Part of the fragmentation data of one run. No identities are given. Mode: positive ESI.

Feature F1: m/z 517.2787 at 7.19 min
93.0699 45
119.0857 49
133.1014 151
147.0801 999
171.0571 59
208.1891 43
220.0542 43
314.0801 42
326.0486 45
351.7183 45
373.2000 67
393.2221 130
397.2073 42
415.2496 51
430.4020 40
431.2363 104
449.2454 56
481.2840 46
482.3385 46
499.2977 160

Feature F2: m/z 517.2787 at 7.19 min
335.0857 65
353.1655 189
393.2790 71
429.3646 50
431.3170 51
447.3648 52
449.1275 176
459.3552 41
461.2430 134
463.2845 49
481.2166 136
499.2978 999
500.3810 170

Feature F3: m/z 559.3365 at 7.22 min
290.2775 69
355.1851 49
373.2432 56
435.2440 45
439.1013 47
457.3219 53
471.3957 46
473.3247 44
474.3025 49
491.3468 113
497.4006 42
499.3687 58
501.4078 104
503.3712 97
513.3383 48
522.8659 57
523.5224 122
524.4654 60
527.3899 47
540.4103 159
541.3653 999
542.4025 117

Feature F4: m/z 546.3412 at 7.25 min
189.1658 40
335.2187 81
337.2611 45
353.2165 782
483.3433 640
501.2211 999
528.4108 94
529.4090 216

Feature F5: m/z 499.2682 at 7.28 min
146.9995 116
153.0168 71
171.0321 43
299.1216 85
317.1548 102
335.1756 828
431.1885 98
463.2940 63
481.2942 999

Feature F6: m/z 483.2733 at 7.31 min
133.1443 99
147.0408 93
153.0522 161
171.0612 212
301.1561 84
317.2221 59
319.1733 44
335.1653 999
415.2652 48
447.3205 52
465.3450 284

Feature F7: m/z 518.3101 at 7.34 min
353.1727 82
462.3974 41
482.3595 41
483.2640 206
500.2802 455
501.2633 999

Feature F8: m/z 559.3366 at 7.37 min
242.2195 56
272.2039 57
355.0165 50
471.1823 44
473.3218 47
475.3115 44
489.1981 43
490.4080 46
491.3094 111
501.3633 63
503.3819 84
515.1524 60
523.3402 122
540.4140 268
541.3798 999
542.5106 71

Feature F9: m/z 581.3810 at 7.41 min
355.2075 41
373.2027 71
377.2221 61
383.2636 73
389.2417 55
411.3302 63
441.2952 289
445.2718 130
457.3011 113
479.3445 86
495.3506 160
497.3401 58
511.3792 53
512.5052 78
513.3375 999
525.4131 97
545.4002 105
562.4199 99
563.3943 739

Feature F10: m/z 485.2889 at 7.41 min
105.0613 66
123.0591 67
133.0863 949
139.0402 58
147.0364 190
151.0253 49
153.1329 65
169.0071 158
187.0434 103
303.1568 86
315.2384 52
333.1779 198
335.2295 245
336.2026 51
351.1750 491
397.3013 51
417.2729 132
428.4045 57
429.3875 99
449.3381 108
466.3687 205
467.3348 999

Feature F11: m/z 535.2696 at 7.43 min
341.1259 75
343.0710 175
346.2779 49
381.2380 46
399.2693 249
411.2861 59
447.2481 51
465.2960 113
466.3531 106
467.2979 617
479.4514 52
499.4738 64
507.1814 110
508.3710 54
516.4329 155
517.3810 999
518.2703 75

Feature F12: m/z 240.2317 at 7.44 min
71.0904 115
112.0589 51
130.0311 94
149.0993 237
172.1236 242
178.1713 167
184.0609 71
195.0995 130
197.1550 280
204.0406 74
205.1538 329
209.9998 194
211.1175 128
212.1920 161
213.0497 68
220.1608 150
222.0851 88
223.1945 524
232.0493 103
233.0801 427
235.0269 999
237.1245 361

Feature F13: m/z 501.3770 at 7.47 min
353.2675 239
371.2611 55
409.3215 847
427.3498 476
483.3553 999

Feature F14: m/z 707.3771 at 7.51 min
463.3745 67
499.2115 64
567.2975 177
571.3264 146
576.4924 71
581.2756 257
583.3100 205
593.5865 84
594.5003 168
605.4138 95
619.4074 138
621.3641 85
623.3879 75
637.4404 107
638.5973 157
639.3719 858
649.3494 96
651.3677 264
671.5397 106
688.5016 201
689.4805 999
690.5659 100

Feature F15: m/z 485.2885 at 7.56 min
133.0260 999
147.0279 118
150.9951 43
153.0208 45
169.0059 159
187.0432 66
243.1079 44
279.0636 43
285.1024 48
303.1321 49
315.1671 51
333.1255 208
335.2187 117
351.1241 514
467.3845 90

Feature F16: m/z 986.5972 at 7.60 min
485.2574 58
502.2441 44
848.5278 69
849.8552 43
850.5962 72
900.5984 44
915.6507 52
917.5786 98
918.6337 161
924.6850 51
926.4662 64
928.7782 54
935.3623 47
938.9261 49
950.7274 87
951.7921 91
955.0482 45
967.6896 132
968.7108 999
969.5919 195
971.0417 50
977.4022 56

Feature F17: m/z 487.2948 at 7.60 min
133.0182 999
134.0162 625
135.0139 124
138.9980 59
147.0887 114
148.0215 85
150.9829 41
153.0909 61
169.0046 133
170.0974 88
186.9236 61
280.1022 48
333.1284 49
334.1281 124
335.1392 115
336.1003 87
337.1930 97
351.2396 75
352.1824 259
353.1540 275
468.4490 149
469.3222 305

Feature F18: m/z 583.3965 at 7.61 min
357.2219 73
375.2552 60
391.2523 73
429.4022 57
441.2842 101
443.3529 63
447.3139 125
459.3229 190
479.3106 51
481.3878 48
497.3952 370
499.3602 40
513.3646 53
514.5249 125
515.3820 999
523.3096 135
527.3495 46
547.4353 90
564.3999 74
565.4297 583

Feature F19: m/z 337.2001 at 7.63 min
133.0508 999
149.0311 586
153.0414 147
171.0094 611
189.0582 945
217.1010 58
319.2114 230

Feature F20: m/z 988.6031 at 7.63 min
113.9840 836
116.0281 805
191.9551 883
276.1718 815
279.8655 978
315.1599 851
361.8384 771
384.8307 865
424.0464 787
424.1913 975
481.2514 839
486.2034 849
520.8201 973
616.7598 985
756.0447 999
763.8228 958
934.8314 978

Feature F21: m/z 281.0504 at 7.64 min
109.1332 45
111.1056 46
133.0243 53
151.1140 57
165.1772 45
171.0974 58
213.1950 44
221.2054 59
224.9842 156
239.0494 66
245.1712 313
246.1101 144
262.1847 65
263.1698 999
264.2204 355

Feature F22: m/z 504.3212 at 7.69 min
274.3008 51
290.3010 61
356.0536 157
356.7389 49
430.1299 999
430.7541 156
454.3903 186
486.3668 377
487.2993 776
494.8909 41

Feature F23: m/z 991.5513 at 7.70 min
507.2701 999

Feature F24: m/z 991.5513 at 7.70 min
507.3020 999
973.7538 103

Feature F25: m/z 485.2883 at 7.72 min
133.0334 999
147.0612 112
151.0019 44
169.0149 165
187.0269 75
243.0988 43
279.1109 47
303.1692 41
333.1576 195
335.1600 104
351.1442 477
467.2742 59

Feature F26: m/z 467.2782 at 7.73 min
133.0420 999
147.0116 79
213.0782 51
231.0665 42
279.0982 50
303.0695 46
319.2202 164
333.1049 139
449.2783 221

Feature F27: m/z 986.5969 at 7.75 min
398.2270 222
444.4011 153
485.3984 292
589.5519 198
654.5375 214
762.3670 176
784.7808 225
817.2252 371
836.8088 207
839.7703 268
848.5912 192
850.6365 156
862.4677 240
884.6917 441
899.7221 348
918.7388 597
943.8932 284
950.9135 185
952.0596 234
958.7169 299
968.7367 999
969.7666 645

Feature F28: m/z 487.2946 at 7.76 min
133.0108 999
133.9979 695
135.0296 125
146.9806 94
148.0556 73
153.0731 73
169.0247 150
170.0150 77
170.9856 48
187.0143 48
188.0071 56
244.0820 44
334.1560 99
335.1095 184
336.1324 72
337.1777 79
351.1884 84
352.1678 268
353.1498 358
468.3867 79
469.3092 193
470.2810 111

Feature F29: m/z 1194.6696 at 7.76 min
604.2786 54
710.3953 71
719.9328 74
749.6156 49
828.3681 57
1055.0695 67
1074.6187 60
1076.7145 48
1092.7159 70
1108.9666 57
1111.4713 46
1116.9697 60
1122.6863 47
1125.6763 111
1126.8364 123
1132.9895 72
1140.8884 55
1150.8114 158
1158.8076 85
1162.8250 298
1176.7605 999
1185.7614 76

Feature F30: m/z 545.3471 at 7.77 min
421.2392 82
425.3515 51
431.2933 40
443.3491 86
459.3936 74
461.2553 155
471.4415 51
476.3528 46
477.4335 218
485.3906 51
486.3961 113
487.3891 95
488.4941 147
489.3553 231
499.4679 45
501.3292 75
509.5601 155
526.4345 150
527.4247 999

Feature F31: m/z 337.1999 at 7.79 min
111.1275 47
133.0360 999
149.0403 569
153.0947 115
171.0308 532
189.0429 914
301.2334 47
319.2729 182

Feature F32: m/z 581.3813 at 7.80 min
217.0614 52
251.0744 64
377.2146 42
389.2028 60
441.2928 176
445.2855 102
457.3765 119
479.3705 71
495.3591 112
497.3721 45
509.3969 57
513.3271 999
525.2673 91
545.3504 71
562.5486 56
563.3961 362

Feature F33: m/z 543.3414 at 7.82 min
246.0693 71
294.1928 48
317.1820 45
357.2241 57
379.4221 41
416.4893 45
469.5464 50
471.4732 63
473.2272 99
474.3251 42
475.4271 117
485.4039 86
486.5174 999
487.4789 813
507.3716 148
510.5617 45
524.7121 213
525.5607 744
535.2596 63

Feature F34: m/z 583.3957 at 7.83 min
291.1488 43
307.1443 125
357.2821 51
363.2048 131
375.2300 80
431.3181 86
441.3583 67
443.3232 66
447.3040 104
459.2926 186
481.3398 45
497.3594 203
499.2882 48
513.4468 74
514.4913 141
515.3393 999
523.2819 216
524.2637 47
527.3428 57
547.4119 66
564.4659 96
565.3929 456

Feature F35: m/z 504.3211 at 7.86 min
436.2975 61
448.3412 54
468.3425 108
469.2623 87
486.3258 680
487.2938 999

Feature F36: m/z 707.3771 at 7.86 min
345.2547 47
463.4056 46
499.2579 103
513.3214 55
555.2676 41
567.2885 354
571.2798 157
581.3445 155
583.2751 281
593.5179 96
594.4748 96
605.3866 288
619.4155 120
621.3923 58
623.3109 106
637.3829 69
639.2948 999
649.3801 43
651.3636 311
671.4784 55
688.6110 88
689.4877 556

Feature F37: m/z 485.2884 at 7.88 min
133.0008 999
138.9825 44
147.0041 108
151.0430 45
168.9991 162
186.9927 81
279.1337 57
285.1613 52
303.1973 50
315.1348 49
333.1196 233
335.1580 118
351.1703 534
467.2961 86

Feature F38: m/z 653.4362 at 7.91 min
199.0412 66
397.2406 312
407.2899 47
506.3326 271
539.3921 76
551.3079 80
565.4477 72
567.3820 100
569.3301 103
577.3927 97
583.4161 45
584.4207 65
585.4164 248
593.4103 40
595.3782 994
597.3779 102
617.3877 203
621.6536 41
625.5241 219
634.6020 115
635.4656 999
653.4431 170

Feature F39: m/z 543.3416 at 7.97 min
399.2340 40
441.3583 69
457.3035 73
459.1964 68
475.3067 97
483.2746 58
485.3904 124
486.3547 111
487.3785 162
499.3723 40
507.3713 175
511.3188 57
524.5031 245
525.3507 999
526.5206 57

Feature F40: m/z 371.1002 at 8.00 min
149.0447 53
266.9988 999
281.0507 128
285.0091 785
315.1590 58
339.0377 45
355.0695 894

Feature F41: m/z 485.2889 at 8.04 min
133.0109 999
139.0753 47
147.0013 109
151.0238 42
168.9961 165
187.0076 79
243.1510 41
279.0176 63
303.1996 60
315.2190 47
333.1259 196
335.2059 119
351.0988 507
417.2304 60
449.3082 40
467.3101 277

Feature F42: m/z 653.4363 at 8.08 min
199.1063 44
397.2842 158
407.3600 51
427.3566 101
445.2284 54
506.3571 260
509.3081 48
515.3770 47
533.3442 43
551.7383 42
565.3569 50
569.3630 89
577.3848 51
585.4184 330
595.3286 509
596.3532 57
617.5102 128
618.4379 49
625.4476 142
632.2159 45
635.4259 999
636.6292 80

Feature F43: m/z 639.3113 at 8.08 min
526.1831 80
527.1857 178
582.2451 212
583.2482 999
639.3104 340

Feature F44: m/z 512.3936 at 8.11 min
211.0410 957
267.1011 494
326.2352 72
344.1851 517
444.4090 45
464.4373 172
468.4557 177
476.3997 81
494.3636 460
495.4532 48
512.3886 999

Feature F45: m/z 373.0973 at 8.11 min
149.0449 43
217.0858 67
235.0961 190
266.9984 186
267.9987 99
268.9957 806
283.0470 89
285.0093 134
286.0089 91
287.0061 687
289.1422 47
301.0582 46
317.1359 43
355.1902 163
357.0671 999

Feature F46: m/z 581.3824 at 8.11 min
337.0234 171
389.1954 66
393.0859 333
469.1174 153
525.1800 999

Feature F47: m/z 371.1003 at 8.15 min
149.0445 58
266.9985 999
281.0505 105
285.0089 769
299.0610 49
355.0693 848

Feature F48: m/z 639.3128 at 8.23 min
555.2930 72
571.3270 157
581.6011 82
582.5168 245
583.3073 999
621.4208 116

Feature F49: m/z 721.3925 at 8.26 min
359.2267 40
513.2737 172
563.4504 43
569.3109 84
581.3340 585
585.3699 150
597.3350 289
619.4122 437
635.4666 62
637.3517 222
651.5533 51
653.3383 999
663.5208 64
665.4399 325
685.5319 61
702.7194 132
703.5248 584

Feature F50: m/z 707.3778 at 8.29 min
499.3460 59
555.3033 75
567.3584 95
571.2792 155
581.4229 78
583.3158 122
594.5653 48
605.3419 177
619.4526 188
621.4040 51
623.3080 67
637.5439 63
639.3167 999
651.4194 190
688.8254 63
689.5016 400

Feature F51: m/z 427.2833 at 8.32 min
303.0999 999
357.1782 135
359.1471 290
367.1157 42
371.1764 230
381.3230 54
391.3198 61
409.2611 515

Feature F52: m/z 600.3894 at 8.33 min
243.1338 71
261.0966 125
362.2697 53
391.3423 55
409.3474 209
427.2790 112
433.3602 61
459.4214 111
477.3209 164
497.3164 537
498.4042 64
514.2745 165
515.3173 999
521.4810 58
531.4200 69
532.3489 247
547.3944 114
564.3318 192
565.3945 651
581.4001 126
582.4404 973
583.3713 609

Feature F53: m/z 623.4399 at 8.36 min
479.3598 58
547.3301 475
555.4195 61
565.3457 999
605.3604 292

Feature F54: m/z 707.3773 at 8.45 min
463.4087 54
499.2198 50
555.2621 57
567.3335 122
571.2610 167
581.2918 91
583.3945 132
594.5208 117
605.3303 223
619.3919 200
621.4544 46
623.3067 94
637.4766 62
639.2809 999
649.4835 42
651.3671 202
671.5742 53
688.6459 93
689.4999 526

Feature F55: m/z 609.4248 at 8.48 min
465.3056 80
551.3202 999
591.3922 205
609.4261 63

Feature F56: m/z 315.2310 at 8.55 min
95.1267 95
145.0396 114
149.1231 151
185.0743 126
187.0182 157
191.0560 581
219.1548 329
227.1331 133
231.0922 306
241.0660 999
245.1064 263
255.1855 94
257.1630 89
259.0634 425
268.2369 106
269.2910 159
278.3496 100
279.2880 108
283.1454 187
287.1268 89
296.2406 398
297.1631 818

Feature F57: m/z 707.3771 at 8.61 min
463.4575 115
499.2235 73
555.2661 70
567.3204 115
569.3929 42
571.2714 363
576.4902 48
581.3292 109
583.2496 164
594.4827 186
605.3154 243
619.3946 164
621.4377 45
623.3657 88
637.3503 44
639.2586 999
649.4253 54
651.2958 229
671.5817 63
688.6221 99
689.4688 498

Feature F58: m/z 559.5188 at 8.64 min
245.2093 86
263.2249 138
280.1599 864
299.0565 55
355.2040 93
409.1486 177
435.1920 52
457.3529 42
475.3706 53
491.2335 341
499.4433 58
501.4285 74
503.2228 80
515.4401 43
523.3115 148
524.4362 46
540.3691 40
541.4046 999
542.3536 237

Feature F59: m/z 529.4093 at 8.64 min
381.3467 234
399.3131 47
437.3794 852
455.3969 459
473.4088 44
511.3795 999

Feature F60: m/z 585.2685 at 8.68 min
277.0605 76
279.2100 101
293.1246 509
307.2051 66
333.1531 83
359.1722 531
371.3165 72
449.3482 57
460.3329 56
461.3310 91
497.4266 81
499.3203 199
501.2696 271
515.3467 68
516.4089 195
517.3458 396
527.4345 48
529.3455 62
549.4408 143
566.4673 331
567.4145 999
568.4108 75

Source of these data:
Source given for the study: soil microbial community
Instrument: LTQ Orbitrap Velos Pro
Study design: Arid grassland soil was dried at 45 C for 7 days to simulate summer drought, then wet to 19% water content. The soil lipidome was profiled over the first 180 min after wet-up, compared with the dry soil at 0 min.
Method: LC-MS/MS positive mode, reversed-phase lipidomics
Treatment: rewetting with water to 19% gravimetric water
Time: 10 min after wet-up
Material: arid grassland soil
Data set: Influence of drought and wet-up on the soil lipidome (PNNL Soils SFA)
